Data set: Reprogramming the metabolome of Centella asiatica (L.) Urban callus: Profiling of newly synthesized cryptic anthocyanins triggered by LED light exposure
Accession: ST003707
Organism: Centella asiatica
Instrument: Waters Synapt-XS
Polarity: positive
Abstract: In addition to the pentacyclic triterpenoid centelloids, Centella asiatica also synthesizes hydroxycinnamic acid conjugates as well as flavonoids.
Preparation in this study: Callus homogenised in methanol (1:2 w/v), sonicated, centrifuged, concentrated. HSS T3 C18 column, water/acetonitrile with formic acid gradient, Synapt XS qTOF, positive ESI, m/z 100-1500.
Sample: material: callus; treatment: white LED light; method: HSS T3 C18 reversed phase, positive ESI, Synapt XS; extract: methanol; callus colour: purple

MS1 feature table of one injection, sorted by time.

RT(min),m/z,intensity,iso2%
1.08,273.105,2.5e2,-
1.08,385.120,2.2e2,-
1.08,342.164,1.9e2,-
1.08,696.275,1.8e2,-
1.09,261.059,3.9e2,-
1.09,433.213,2.4e2,-
1.09,253.091,1.8e2,-
1.09,362.188,3.5e2,-
1.09,203.166,2.8e2,-
1.10,271.096,2.3e2,-
1.10,260.076,2.3e2,-
1.10,404.212,1.9e2,-
1.11,354.134,2.6e2,-
1.11,418.194,1.9e2,-
1.11,231.119,2.7e2,-
1.12,164.087,3.4e2,-
1.12,280.117,2.4e2,-
1.12,362.183,2.4e2,-
1.12,362.128,3.5e2,-
1.12,220.046,2.3e2,-
1.13,446.223,4.1e2,-
1.13,362.194,2.9e2,-
1.13,533.198,2.1e2,-
1.13,490.218,3.1e2,-
1.13,343.149,2.4e2,-
1.14,194.132,2.2e2,-
1.15,220.051,2.4e2,-
1.15,522.252,2.2e2,-
1.15,354.141,3.0e2,-
1.15,342.172,2.3e2,-
1.16,384.109,2.5e2,-
1.16,702.326,1.9e2,-
1.16,289.117,3.7e2,-
1.16,248.078,1.8e2,-
1.16,281.092,3.0e2,-
1.16,164.087,2.3e2,-
1.17,263.040,2.9e2,-
1.17,362.189,2.6e2,-
1.17,707.285,1.8e2,-
1.18,201.071,3.1e2,-
1.18,343.154,3.0e2,-
1.18,362.183,2.9e2,-
1.18,189.152,2.8e2,-
1.18,332.164,2.2e2,-
1.19,366.139,3.8e2,-
1.19,354.638,2.3e2,-
1.19,343.146,2.0e2,-
1.19,362.124,3.4e2,-
1.19,723.264,1.8e2,-
1.21,533.210,2.1e2,-
1.21,201.070,3.9e2,-
1.22,462.251,1.9e2,-
1.22,286.120,1.9e2,-
1.22,258.167,1.9e2,-
1.23,448.206,3.2e2,-
1.23,277.125,2.1e2,-
1.24,527.205,2.0e2,-
1.24,305.053,4.5e2,-
1.24,490.220,2.1e2,-
1.24,362.126,2.4e2,-
1.24,249.079,2.3e2,-
1.25,172.076,5.6e2,-
1.25,284.122,5.3e2,-
1.25,384.186,2.3e2,-
1.26,217.105,2.3e2,-
1.27,446.230,1.8e2,-
1.28,432.209,3.0e2,-
1.28,201.073,2.4e2,-
1.28,245.101,2.3e2,-
1.28,343.148,1.8e2,-
1.29,261.057,2.4e2,-
1.29,330.165,1.8e2,-
1.30,146.104,2.9e2,-
1.30,622.310,2.3e2,-
1.30,448.189,1.9e2,-
1.30,462.250,2.7e2,-
1.30,543.207,2.2e2,-
1.30,261.061,2.1e2,-
1.31,343.152,2.0e2,-
1.31,522.249,3.2e2,-
1.31,527.209,1.8e2,-
1.32,366.136,2.0e2,-
1.32,362.187,1.8e2,-
1.32,215.035,2.8e2,-
1.32,310.135,2.7e2,-
1.32,462.243,3.4e2,-
1.33,180.103,3.0e2,-
1.33,258.129,2.6e2,-
1.33,245.098,2.3e2,-
1.33,235.139,2.1e2,-
1.34,252.075,3.3e2,-
1.34,366.146,2.2e2,-
1.35,289.119,2.1e2,-
1.35,249.079,1.9e2,-
1.35,198.114,3.1e2,-
1.36,201.070,3.2e2,-
1.36,166.068,2.1e2,-
1.38,217.098,1.8e2,-
1.39,189.141,5.8e2,-
1.39,209.072,3.3e2,-
1.39,249.083,3.3e2,-
1.39,219.044,2.4e2,-
1.40,249.080,3.6e2,-
1.40,231.071,3.0e2,-
1.40,204.106,2.0e2,-
1.40,362.184,1.9e2,-
1.40,373.204,3.3e2,-
1.41,147.087,2.0e2,-
1.42,248.080,5.0e2,-
1.42,231.011,4.5e2,-
1.43,215.033,2.0e2,-
1.45,180.102,3.7e2,-
1.45,361.188,4.1e2,-
1.45,203.071,2.0e2,-
1.45,361.183,3.9e2,-
1.45,235.138,2.1e2,-
1.45,203.068,1.9e2,-
1.46,198.114,2.5e2,-
1.46,187.087,2.4e2,-
1.47,210.082,3.4e2,-
1.47,366.139,2.0e2,-
1.48,245.098,4.9e2,-
1.49,210.077,2.5e2,-
1.49,325.138,3.1e2,-
1.49,280.122,2.8e2,-
1.49,191.120,2.0e2,-
1.50,224.149,2.0e2,-
1.50,382.113,2.3e2,-
1.50,204.103,2.2e2,-
1.50,158.107,3.4e2,-
1.50,491.199,3.0e2,-
1.51,171.162,2.2e2,-
1.51,198.116,2.2e2,-
1.52,361.188,3.9e2,-
1.52,362.183,1.8e2,-
1.54,224.149,2.5e2,-
1.54,158.975,2.2e2,-
1.54,176.120,2.0e2,-
1.57,361.184,3.6e2,-
1.57,492.212,2.7e2,-
1.57,325.141,2.6e2,-
1.58,383.111,2.0e2,-
1.59,235.138,2.2e2,-
1.59,171.165,2.1e2,-
1.59,284.120,2.0e2,-
1.60,210.080,3.7e2,-
1.60,198.114,1.9e2,-
1.62,217.102,2.2e2,-
1.62,280.121,2.2e2,-
1.64,169.051,4.1e2,-
1.64,158.975,2.0e2,-
1.64,309.117,2.0e2,-
1.65,224.148,3.0e2,-
1.66,234.134,2.0e2,-
1.67,361.193,2.1e2,-
1.67,175.126,4.9e2,-
1.71,361.188,2.4e2,-
1.71,446.195,2.2e2,-
1.71,366.136,2.0e2,-
1.72,252.130,2.8e2,-
1.73,158.976,2.9e2,-
1.75,366.145,2.7e2,-
1.75,259.114,2.3e2,-
1.76,446.185,2.1e2,-
1.76,280.116,1.9e2,-
1.76,280.122,2.7e2,-
1.77,252.129,5.2e2,-
1.77,288.133,2.9e2,-
1.77,381.117,4.2e2,-
1.77,308.116,3.4e2,-
1.79,171.164,2.7e2,-
1.79,245.098,2.0e2,-
1.79,158.016,1.9e2,-
1.80,365.137,4.5e2,-
1.81,224.149,2.6e2,-
1.82,381.112,2.4e2,-
1.82,446.195,1.8e2,-
1.84,158.016,1.8e2,-
1.84,234.134,3.2e2,-
1.84,308.116,1.9e2,-
1.85,158.977,2.5e2,-
1.85,279.181,1.8e2,-
1.87,175.126,2.4e2,-
1.88,187.144,1.9e2,-
1.88,216.116,2.1e2,-
1.88,610.252,2.0e2,-
1.89,354.315,1.8e2,-
1.90,280.119,3.0e2,-
1.90,183.002,2.1e2,-
1.91,158.016,2.0e2,-
1.92,525.247,4.3e2,-
1.92,216.113,2.5e2,-
1.92,216.119,2.5e2,-
1.95,174.091,2.8e2,-
1.96,224.149,2.9e2,-
1.96,147.057,2.5e2,-
1.96,365.138,3.0e2,-
1.96,183.003,2.2e2,-
1.96,226.150,1.8e2,-
1.98,158.017,1.8e2,-
